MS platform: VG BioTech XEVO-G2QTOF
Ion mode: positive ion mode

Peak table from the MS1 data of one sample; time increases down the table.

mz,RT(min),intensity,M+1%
171.150,11.35,6.5e2,-
254.154,11.35,5.5e2,-
242.287,11.35,3.8e2,-
335.196,11.35,5.1e2,-
236.144,11.35,4.2e2,-
365.174,11.36,4.2e2,-
349.178,11.36,5.2e2,-
289.146,11.36,4.3e2,-
621.279,11.36,4.2e2,-
594.276,11.36,3.9e2,-
111.021,11.36,4.0e2,-
245.115,11.37,9.1e2,-
351.190,11.37,4.6e2,-
367.191,11.37,5.1e2,-
569.359,11.37,4.0e2,-
224.170,11.37,6.3e2,-
207.158,11.37,4.8e2,-
171.147,11.38,6.2e2,-
353.206,11.38,3.9e2,-
233.081,11.38,3.7e2,-
422.304,11.38,8.5e2,-
526.222,11.38,5.6e2,-
171.150,11.38,7.0e2,-
354.411,11.40,5.7e2,-
422.304,11.40,4.8e2,-
153.139,11.40,7.3e2,-
655.267,11.40,5.5e2,-
236.144,11.40,5.2e2,-
254.157,11.40,4.1e2,-
1251.535,11.41,4.8e2,-
245.118,11.41,9.8e2,-
647.245,11.41,8.7e2,25
335.200,11.41,4.4e2,-
610.301,11.41,4.2e2,-
338.348,11.41,8.0e2,-
655.278,11.41,5.3e2,-
130.159,11.42,7.6e2,-
335.196,11.42,4.2e2,-
135.084,11.42,4.9e2,-
639.286,11.42,4.2e2,-
254.152,11.45,4.1e2,-
367.183,11.45,4.6e2,-
349.175,11.45,5.6e2,-
610.187,11.45,3.6e2,-
351.197,11.45,3.7e2,-
289.141,11.46,8.6e2,-
104.110,11.46,7.2e2,-
124.087,11.46,5.8e2,-
422.303,11.46,4.1e2,-
391.280,11.46,4.1e2,-
207.157,11.47,3.7e2,-
236.963,11.47,4.0e2,-
129.103,11.47,3.7e2,-
311.312,11.47,3.6e2,-
187.127,11.47,3.9e2,-
351.192,11.48,5.7e2,-
365.168,11.48,4.5e2,-
526.226,11.48,4.2e2,-
279.168,11.49,3.9e2,-
182.190,11.49,4.6e2,-
631.119,11.49,3.9e2,-
354.405,11.49,4.5e2,-
236.144,11.50,5.2e2,-
254.156,11.50,3.9e2,-
279.160,11.50,9.7e2,-
593.286,11.50,3.9e2,-
167.035,11.50,1.0e3,-
525.236,11.50,8.4e2,-
436.346,11.50,5.9e2,39
854.557,11.50,4.0e2,-
942.635,11.50,3.9e2,-
490.289,11.51,4.5e2,33
431.248,11.51,6.6e2,-
224.162,11.51,4.2e2,-
289.143,11.51,9.7e2,-
431.241,11.51,7.4e2,-
898.572,11.51,5.7e2,-
490.794,11.51,3.8e2,-
336.324,11.52,5.5e2,-
371.318,11.52,4.5e2,-
111.092,11.52,4.0e2,-
490.299,11.52,3.8e2,-
436.340,11.52,4.4e2,-
766.522,11.53,7.0e2,-
985.650,11.53,4.4e2,-
349.177,11.53,5.2e2,-
289.145,11.53,6.3e2,-
943.616,11.53,4.6e2,-
354.412,11.53,6.0e2,-
468.275,11.53,3.8e2,-
281.293,11.53,8.5e2,-
855.576,11.53,6.6e2,-
479.823,11.53,3.8e2,-
490.290,11.54,8.4e2,45
335.200,11.54,5.7e2,-
811.525,11.54,4.0e2,-
942.617,11.55,9.5e2,-
124.090,11.55,4.0e2,-
392.299,11.55,3.8e2,-
722.491,11.55,9.1e2,-
289.144,11.55,7.2e2,-
876.659,11.55,4.0e2,-
767.506,11.55,5.6e2,-
338.343,11.55,4.6e2,-
633.416,11.55,7.2e2,-
744.574,11.55,6.2e2,-
634.434,11.55,4.6e2,-
224.167,11.56,6.3e2,-
245.114,11.56,9.5e2,-
289.140,11.56,8.6e2,-
811.543,11.56,6.9e2,35
335.194,11.56,3.6e2,-
634.447,11.56,4.9e2,-
656.546,11.56,4.3e2,-
767.518,11.56,6.5e2,-
635.446,11.56,4.6e2,-
722.516,11.56,4.0e2,-
788.598,11.57,4.6e2,66
512.309,11.57,4.3e2,-
281.294,11.57,6.1e2,-
679.467,11.57,5.4e2,-
568.483,11.57,4.7e2,-
635.424,11.57,4.4e2,-
367.186,11.57,4.1e2,-
525.225,11.57,1.0e3,-
607.292,11.57,5.7e2,-
679.449,11.57,5.2e2,-
612.510,11.58,9.3e2,-
468.280,11.58,5.2e2,-
546.394,11.58,3.6e2,-
568.470,11.58,6.5e2,-
365.174,11.58,3.8e2,-
700.558,11.58,9.7e2,36
338.339,11.58,3.7e2,-
787.474,11.58,3.6e2,-
590.410,11.58,9.5e2,-
766.499,11.58,7.8e2,-
744.583,11.58,5.3e2,54
512.301,11.58,5.1e2,-
607.283,11.58,4.9e2,-
104.111,11.58,4.5e2,-
568.483,11.59,7.2e2,46
722.500,11.59,9.2e2,-
766.528,11.59,8.8e2,-
723.488,11.59,6.9e2,-
811.550,11.59,6.0e2,-
634.461,11.59,3.8e2,-
613.507,11.59,4.6e2,-
502.349,11.59,4.5e2,-
635.450,11.59,3.9e2,-
612.511,11.60,8.8e2,-
153.136,11.60,6.0e2,-
457.334,11.60,9.2e2,-
524.454,11.60,6.8e2,-
289.142,11.60,6.6e2,-
855.583,11.60,4.3e2,-
552.482,11.60,4.2e2,-
236.144,11.60,4.2e2,-
351.185,11.60,3.6e2,-
787.457,11.60,3.7e2,-
512.298,11.60,3.9e2,-
568.479,11.61,8.4e2,-
525.219,11.61,8.2e2,-
429.249,11.61,4.7e2,-
744.569,11.61,3.7e2,54
855.574,11.61,5.5e2,-
767.528,11.61,3.8e2,-
786.463,11.61,9.6e2,-
811.537,11.61,5.6e2,28
590.412,11.61,9.3e2,53
679.458,11.61,6.6e2,-
546.392,11.61,5.8e2,-
464.431,11.61,3.9e2,-
810.551,11.61,8.3e2,-
656.532,11.61,8.2e2,-
941.636,11.62,6.4e2,-
349.178,11.62,5.8e2,-
767.510,11.62,5.1e2,55
744.592,11.62,3.6e2,-
254.153,11.62,3.9e2,-
810.542,11.62,1.1e3,-
130.160,11.62,7.0e2,-
502.351,11.62,5.5e2,-
656.521,11.62,6.2e2,-
367.188,11.62,5.7e2,25
744.581,11.62,4.7e2,-
612.503,11.63,7.3e2,-
723.498,11.63,4.4e2,-
480.428,11.63,4.1e2,-
899.587,11.63,3.6e2,-
254.158,11.63,4.4e2,-
590.415,11.63,6.0e2,52
590.408,11.63,6.0e2,-
722.506,11.63,4.7e2,-
349.174,11.63,5.8e2,31
351.192,11.63,4.0e2,-
607.302,11.63,3.9e2,-
767.515,11.64,5.0e2,-
547.387,11.64,4.7e2,-
723.486,11.64,3.8e2,38
429.232,11.64,3.8e2,-
568.477,11.64,5.0e2,-
855.564,11.64,4.0e2,-
811.542,11.64,4.5e2,-
413.302,11.65,9.2e2,-
855.573,11.65,5.2e2,-
429.240,11.65,4.0e2,-
744.583,11.65,4.9e2,-
700.566,11.65,4.6e2,-
353.207,11.65,3.9e2,-
153.142,11.65,5.4e2,-
854.570,11.66,8.8e2,-
810.541,11.66,8.3e2,-
349.178,11.66,5.3e2,30
236.146,11.66,4.0e2,-
524.447,11.66,3.8e2,-
678.469,11.66,6.8e2,-
700.556,11.66,5.8e2,-
898.586,11.66,6.3e2,-
512.304,11.66,4.1e2,-
634.428,11.67,4.6e2,-
367.194,11.67,3.9e2,-
524.456,11.67,3.7e2,-
767.520,11.67,3.7e2,-
289.142,11.67,7.7e2,-
853.586,11.67,7.6e2,-
171.150,11.68,7.0e2,-
413.298,11.68,6.1e2,27
854.564,11.68,6.3e2,55
810.552,11.68,5.1e2,48
678.470,11.68,5.7e2,-
234.962,11.69,4.2e2,-
898.589,11.69,5.1e2,-
236.145,11.69,4.9e2,-
254.154,11.69,4.8e2,-
568.479,11.69,3.7e2,-
419.324,11.69,4.3e2,-
765.509,11.70,9.9e2,-
233.082,11.70,4.1e2,-
721.503,11.70,7.1e2,-
810.541,11.70,4.9e2,-
349.176,11.70,7.5e2,-
365.167,11.70,5.6e2,-
607.293,11.70,4.4e2,-
678.465,11.71,5.3e2,-
941.630,11.71,4.4e2,-
457.326,11.71,3.9e2,-
722.487,11.71,4.2e2,-
645.250,11.71,4.9e2,-
766.509,11.71,4.0e2,-
224.161,11.71,3.7e2,-
633.442,11.71,8.0e2,42
367.193,11.71,5.9e2,-
526.227,11.71,4.9e2,-
363.156,11.71,5.4e2,-
457.333,11.71,3.8e2,-
637.418,11.72,4.0e2,-
122.925,11.72,3.7e2,-
354.410,11.72,5.7e2,-
399.192,11.72,4.3e2,-
153.139,11.72,7.7e2,-
721.481,11.72,6.2e2,-
457.271,11.72,1.0e3,-
367.186,11.72,7.4e2,-
545.375,11.72,6.6e2,18
351.192,11.72,6.1e2,-
365.167,11.72,5.9e2,-
429.238,11.72,5.3e2,-
721.512,11.72,4.2e2,-
335.197,11.72,5.6e2,-
236.142,11.72,4.4e2,-
353.216,11.72,4.1e2,-
111.092,11.72,3.6e2,-
363.152,11.73,4.9e2,-
251.185,11.73,3.8e2,-
419.316,11.73,7.7e2,-
721.496,11.73,6.3e2,-
677.453,11.73,5.5e2,-
130.160,11.73,7.7e2,-
351.198,11.73,5.4e2,-
633.435,11.74,6.9e2,-
289.142,11.74,6.6e2,-
135.081,11.74,6.6e2,-
589.408,11.74,5.1e2,-
526.227,11.74,5.0e2,49
429.243,11.74,4.7e2,-
545.383,11.74,3.9e2,-
457.270,11.74,9.2e2,46
853.553,11.74,6.0e2,-
254.152,11.75,3.9e2,-
633.430,11.75,6.0e2,-
353.207,11.75,5.1e2,-
365.172,11.75,4.9e2,-
234.966,11.75,4.0e2,-
254.156,11.75,4.8e2,-
235.182,11.75,3.7e2,-
351.192,11.75,7.0e2,-
284.333,11.75,3.6e2,-
242.284,11.76,3.6e2,-
545.375,11.76,4.2e2,-
251.186,11.76,4.3e2,-
130.158,11.76,5.9e2,-
399.189,11.76,3.8e2,-
419.318,11.76,6.8e2,-
245.120,11.77,8.0e2,-
171.145,11.77,4.1e2,-
365.174,11.77,6.4e2,-
335.197,11.77,6.0e2,-
367.189,11.77,5.9e2,-
349.175,11.77,4.8e2,-
638.414,11.77,4.4e2,-
419.312,11.77,6.6e2,-
765.511,11.77,5.3e2,32
637.400,11.77,6.1e2,-
182.190,11.78,4.0e2,-
349.179,11.78,5.1e2,-
335.206,11.78,4.8e2,-
242.283,11.78,4.5e2,-
111.093,11.78,4.1e2,-
501.353,11.79,4.0e2,-
363.152,11.79,3.7e2,-
130.159,11.79,6.6e2,-
365.162,11.79,3.9e2,-
457.270,11.79,6.1e2,-
335.196,11.80,6.2e2,-
765.498,11.80,4.9e2,-
365.170,11.80,4.7e2,-
170.098,11.80,4.1e2,-
233.080,11.80,3.9e2,-
349.180,11.81,6.3e2,15
457.275,11.81,4.8e2,-
124.087,11.81,6.2e2,-
224.165,11.82,5.6e2,-
254.158,11.82,4.3e2,-
367.191,11.82,6.2e2,-
353.217,11.82,4.4e2,-
254.153,11.82,3.9e2,-
284.332,11.82,3.8e2,-
365.176,11.83,3.8e2,-
234.963,11.83,4.2e2,-
525.223,11.83,1.0e3,-
354.407,11.83,5.7e2,-
153.139,11.83,7.6e2,-
349.184,11.83,5.3e2,-
677.450,11.83,3.7e2,-
365.168,11.84,5.7e2,-
638.407,11.84,4.5e2,-
236.145,11.84,4.7e2,-
365.173,11.85,5.1e2,-
254.155,11.86,4.9e2,-
135.081,11.86,6.8e2,-
787.431,11.86,4.2e2,27
814.485,11.87,8.5e2,-
349.178,11.87,6.8e2,-
236.141,11.87,4.0e2,-
289.142,11.87,8.9e2,-
354.408,11.87,5.2e2,-
234.966,11.87,4.2e2,-
525.218,11.87,6.9e2,-
335.199,11.87,6.6e2,-
815.488,11.87,6.3e2,-
815.500,11.87,6.8e2,-
353.209,11.87,3.8e2,-
351.200,11.87,5.3e2,-
135.081,11.88,5.8e2,-
182.189,11.88,3.8e2,-
525.235,11.88,5.0e2,41
236.964,11.89,3.9e2,-
351.192,11.89,5.4e2,-
187.123,11.89,3.6e2,-
525.226,11.89,8.3e2,-
340.352,11.89,7.5e2,-
787.446,11.89,3.6e2,-
182.190,11.90,3.7e2,-
121.065,11.90,4.5e2,-
815.481,11.90,3.9e2,-
207.158,11.90,4.0e2,-
321.314,11.91,5.6e2,-
335.195,11.91,6.0e2,-
367.188,11.91,5.5e2,-
135.082,11.91,5.0e2,-
224.166,11.91,4.1e2,-
969.641,11.91,3.8e2,-
365.172,11.92,4.0e2,-
814.505,11.92,7.1e2,28
926.640,11.92,3.8e2,-
365.163,11.92,3.6e2,-
814.475,11.93,4.1e2,-
335.206,11.93,4.0e2,-
135.080,11.93,4.9e2,15
882.582,11.93,4.4e2,-
363.156,11.93,3.9e2,-
254.155,11.93,3.7e2,-
354.408,11.93,5.8e2,39
349.182,11.94,6.2e2,-
153.139,11.94,7.2e2,-
504.304,11.94,4.9e2,87
335.200,11.94,6.6e2,-
111.092,11.94,4.2e2,-
353.206,11.96,3.6e2,-
